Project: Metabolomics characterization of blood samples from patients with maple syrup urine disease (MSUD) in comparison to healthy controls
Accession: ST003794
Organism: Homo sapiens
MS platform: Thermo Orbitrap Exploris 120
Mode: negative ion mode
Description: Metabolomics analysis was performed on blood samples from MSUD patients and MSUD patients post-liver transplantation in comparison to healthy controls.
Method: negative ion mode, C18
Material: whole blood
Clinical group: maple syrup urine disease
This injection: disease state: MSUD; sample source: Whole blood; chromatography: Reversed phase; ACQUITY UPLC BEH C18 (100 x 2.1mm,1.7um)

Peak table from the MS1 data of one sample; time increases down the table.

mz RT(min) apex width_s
291.160 1.99 4.9e4 4
211.134 1.99 7.2e5 3
508.959 1.99 3.0e5 11
309.134 1.99 1.7e5 5
255.160 1.99 6.8e4 7
216.038 1.99 5.1e4 16
232.874 1.99 4.9e4 10
167.144 1.99 4.8e4 1
173.955 2.00 4.6e5 7
277.145 2.00 1.6e5 3
321.949 2.00 1.6e5 10
156.945 2.00 1.6e5 26
258.864 2.00 1.6e5 13
173.882 2.00 1.0e5 13
429.192 2.00 6.6e4 6
191.071 2.00 5.8e4 15
142.944 2.00 4.6e4 16
301.852 2.00 4.5e4 2
190.859 2.00 4.6e5 6
175.951 2.00 2.7e5 16
171.885 2.00 2.6e5 15
275.057 2.00 1.2e5 12
534.984 2.00 1.1e5 2
312.855 2.00 8.5e4 8
290.070 2.00 7.3e4 11
343.176 2.00 5.8e4 5
440.003 2.00 4.7e4 9
305.049 2.00 4.3e4 13
232.047 2.00 1.3e5 24
286.834 2.00 8.2e4 11
506.989 2.00 7.5e4 4
217.050 2.00 5.9e4 19
226.909 2.00 5.7e4 5
634.910 2.00 5.1e4 1
289.073 2.00 4.7e4 12
137.892 2.00 4.0e4 3
441.998 2.01 3.8e5 11
192.856 2.01 3.2e5 6
103.024 2.01 1.6e5 33
277.050 2.01 1.3e5 12
